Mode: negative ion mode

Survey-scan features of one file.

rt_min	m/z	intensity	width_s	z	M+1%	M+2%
23.00	727.248	2.7e3	15	-	-	-
23.00	463.256	2.0e3	14	-	-	-
23.00	293.088	1.7e3	17	-	-	-
23.05	559.130	5.1e3	17	1	25	-
23.05	665.107	3.7e3	17	1	18	54
23.05	481.114	1.3e3	15	-	-	-
23.05	613.228	1.3e3	15	-	-	-
23.05	245.571	1.2e3	15	-	-	-
23.10	462.912	3.3e3	329	-	-	-
23.10	403.162	2.2e3	72	-	-	-
23.15	356.935	2.3e3	444	-	-	-
23.15	437.204	1.4e3	18	-	-	-
23.15	1319.658	1.4e3	319	-	-	-
23.20	277.130	3.0e3	21	-	-	-
23.20	321.120	1.5e3	21	-	-	-
23.20	389.107	1.2e3	15	-	-	-
23.30	903.246	1.7e4	12	1	37	12
23.30	385.151	2.4e3	15	-	-	-
23.30	401.110	2.2e3	21	1	16	-
23.30	219.966	1.9e3	110	-	-	-
23.30	439.183	1.7e3	15	-	-	-
23.30	316.948	1.3e3	321	-	-	-
23.35	771.202	6.3e3	12	1	34	-
23.35	355.104	4.1e3	21	1	16	-
23.35	281.031	1.3e3	18	-	-	-
23.40	625.144	6.9e3	15	1	31	7
23.40	627.244	2.8e3	15	1	22	-
23.45	495.200	3.2e3	15	-	-	-
23.50	435.188	9.4e3	18	1	20	-
23.50	391.198	4.8e3	18	1	15	-
23.50	503.176	2.1e3	18	-	-	-
23.60	385.115	1.3e4	17	1	14	-
23.60	431.120	4.8e3	17	1	17	-
23.60	605.085	1.9e3	17	-	-	-
23.60	453.102	1.6e3	23	-	-	-
23.64	461.167	1.2e4	17	1	18	-
23.64	943.318	5.6e3	553	1	41	-
23.64	529.155	2.1e3	17	1	23	-
23.64	370.115	1.5e3	23	-	-	-
23.64	635.131	1.3e3	17	-	-	-
23.64	499.108	1.3e3	20	-	-	-
23.69	160.957	4.6e3	232	-	-	-
23.69	1213.681	2.7e3	327	-	-	-
23.69	728.388	2.1e3	323	-	-	-
23.69	572.851	1.4e3	319	-	-	-
23.69	329.699	1.4e3	325	-	-	-
23.73	473.167	1.4e3	19	-	-	-
23.78	468.152	4.7e3	20	1	18	-
23.78	180.973	1.2e3	222	-	-	-
23.87	787.269	2.5e3	11	-	-	-
23.92	393.177	2.3e3	20	1	17	-
23.92	350.099	1.4e3	392	-	-	-
23.97	507.171	3.8e3	17	-	-	-
23.97	613.148	2.5e3	17	-	-	-
23.97	592.052	2.4e3	327	-	-	-
23.97	615.144	1.6e3	14	-	-	-
24.01	727.384	5.4e3	327	-	-	-
24.01	399.130	2.6e3	20	1	26	-
24.06	771.201	6.0e3	14	1	38	-
24.06	174.052	1.4e3	302	-	-	-
24.11	417.094	2.3e3	323	-	-	-
24.11	1321.658	1.5e3	297	-	-	-
24.16	655.239	1.7e3	11	-	-	-
24.21	590.055	3.3e3	336	-	-	-
24.21	287.953	1.2e3	325	-	-	-
24.25	509.225	1.8e4	18	1	24	4
24.25	577.213	3.2e3	18	1	27	-
24.25	683.190	1.9e3	18	-	-	-
24.25	463.219	1.3e3	20	-	-	-
24.25	685.187	1.2e3	15	-	-	-
24.30	384.080	1.4e3	331	-	-	-
24.35	307.140	3.3e3	18	-	-	-
24.35	365.182	1.2e3	24	-	-	-
24.40	484.078	2.7e3	327	-	-	-
24.45	302.234	3.0e3	12	-	-	-
24.45	583.205	2.3e3	19	1	37	-
24.45	628.264	1.5e3	12	-	-	-
24.50	403.162	1.6e4	18	1	17	-
24.50	568.073	5.5e3	408	-	-	-
24.50	413.150	3.6e3	16	-	-	-
24.50	471.150	2.4e3	18	-	-	-
24.55	536.255	4.7e3	15	-	-	-
24.55	375.094	1.4e3	18	-	-	-
24.61	329.088	3.6e3	21	-	-	-
24.61	355.104	3.4e3	21	-	-	-
24.61	460.914	2.8e3	431	-	-	-
24.61	478.061	2.3e3	325	-	-	-
24.61	401.110	2.0e3	15	-	-	-
24.70	419.122	2.4e3	14	-	-	-
24.75	499.108	1.6e3	20	-	-	-
24.75	453.103	1.3e3	17	-	-	-
24.80	385.115	1.4e4	17	1	14	-
24.80	431.121	4.1e3	19	-	-	-
24.80	605.085	1.6e3	17	-	-	-
24.80	607.082	1.2e3	17	-	-	-
24.85	539.236	3.0e3	16	1	22	-
24.89	613.180	2.3e3	16	-	-	-
24.89	491.178	1.6e3	18	-	-	-
24.89	1110.540	1.2e3	10	-	-	-
24.93	391.162	4.5e3	20	1	20	-
24.93	302.234	2.3e3	15	-	-	-
24.93	499.181	1.9e3	15	-	-	-
24.97	431.193	1.2e4	20	1	22	-
24.97	743.291	2.0e3	10	-	-	-
24.97	369.123	1.6e3	19	-	-	-
24.97	605.159	1.4e3	15	-	-	-
25.05	771.203	5.1e3	12	1	42	-
25.05	817.210	2.5e3	9	-	-	-
25.09	445.170	1.3e4	19	1	21	-
25.09	551.148	1.2e4	19	1	27	63
25.09	288.947	7.7e3	406	-	-	-
25.09	188.592	4.3e3	19	-	-	-
25.09	354.938	3.9e3	329	-	-	-
25.09	367.154	3.2e3	19	-	-	-
25.09	619.135	2.7e3	19	-	-	-
25.09	418.209	2.5e3	29	-	-	-
25.09	125.728	2.3e3	12	-	-	-
25.09	507.141	1.8e3	19	-	-	-
25.09	597.185	1.7e3	14	-	-	-
25.09	748.277	1.4e3	16	-	-	-
25.09	435.142	1.2e3	19	-	-	-
25.09	369.151	1.2e3	16	-	-	-
25.13	680.289	6.2e3	19	1	34	-
25.13	513.158	3.5e3	19	-	-	-
25.13	162.954	3.5e3	42	-	-	-
25.13	887.251	2.3e3	11	-	-	-
25.13	1049.296	2.3e3	750	-	-	-
25.13	621.132	1.7e3	19	-	-	-
25.13	866.305	1.3e3	40	-	-	-
25.16	286.950	1.1e4	551	-	-	-
25.16	625.144	3.4e3	14	-	-	-
25.16	304.113	2.4e3	327	-	-	-
25.16	174.956	1.7e3	170	-	-	-
25.16	416.908	1.7e3	331	-	-	-
25.16	749.481	1.2e3	16	-	-	-
25.20	395.112	2.4e3	333	-	-	-
25.20	1145.623	1.5e3	52	-	-	-
25.20	248.961	1.4e3	308	-	-	-
25.24	609.149	2.2e3	14	-	-	-
25.24	337.094	2.1e3	14	-	-	-
25.28	570.070	3.8e3	327	-	-	-
25.28	858.322	3.7e3	14	-	-	-
25.28	878.172	1.7e3	39	-	-	-
25.28	1158.399	1.7e3	9	-	-	-
25.28	469.194	1.4e3	14	-	-	-
25.28	741.267	1.3e3	34	-	-	-
25.32	220.959	1.8e4	1015	-	-	-
25.32	247.066	1.4e4	46	3	30	-
25.32	849.118	3.4e3	41	-	-	-
25.32	851.115	1.5e3	44	-	-	-
25.32	314.950	1.4e3	389	-	-	-
25.32	985.145	1.4e3	25	-	-	-
25.32	983.147	1.3e3	34	-	-	-
25.36	777.169	1.6e4	46	1	33	30
25.36	266.965	4.1e3	993	-	-	-
25.36	821.119	3.0e3	37	1	39	94
25.36	1029.152	2.9e3	41	1	62	-
25.36	803.114	2.6e3	44	-	-	-
25.36	437.240	2.5e3	11	-	-	-
25.36	845.157	2.3e3	37	1	43	-
25.36	739.177	2.2e3	35	-	-	-
25.36	848.112	1.7e3	44	-	-	-
25.36	763.174	1.6e3	37	1	56	-
25.39	1090.306	4.2e3	41	1	58	21
25.39	871.151	4.2e3	46	1	38	-
25.39	760.828	2.1e3	14	-	-	-
25.39	741.135	2.0e3	41	1	39	-
25.39	1125.301	1.7e3	9	-	-	-
25.39	805.113	1.6e3	41	-	-	-
25.39	840.110	1.6e3	30	1	74	-
25.39	437.667	1.5e3	321	-	-	-
25.39	804.188	1.5e3	32	-	-	-
25.39	1136.670	1.5e3	18	-	-	-
25.39	839.161	1.3e3	46	-	-	-
25.39	346.678	1.3e3	32	-	-	-
25.39	763.347	1.2e3	18	-	-	-
25.43	961.164	1.4e4	44	1	51	71
25.43	877.168	4.2e3	37	-	-	-
25.43	833.362	3.0e3	334	-	-	-
25.43	917.157	3.0e3	39	1	44	-
25.43	923.175	2.9e3	41	1	37	-
25.43	427.596	1.8e3	32	-	-	-
25.43	1109.306	1.7e3	11	-	-	-
25.43	300.028	1.5e3	37	-	-	-
25.47	509.225	4.5e3	18	-	-	-
25.47	1031.150	2.6e3	27	1	41	-
25.47	825.154	2.3e3	49	1	41	-
25.47	242.944	2.0e3	209	-	-	-
25.47	939.139	1.8e3	46	-	-	-
25.47	917.107	1.3e3	32	-	-	-
25.47	850.121	1.2e3	39	-	-	-
25.51	745.202	2.3e3	34	-	-	-
25.51	761.344	2.0e3	37	1	44	-
25.51	741.254	1.4e3	44	1	38	-
25.51	799.152	1.2e3	27	-	-	-
25.54	965.162	2.0e3	49	-	-	-
25.54	247.735	1.2e3	34	-	-	-
25.54	185.299	1.2e3	11	-	-	-
25.58	325.097	7.2e3	14	-	-	-
25.58	715.336	1.3e3	34	-	-	-
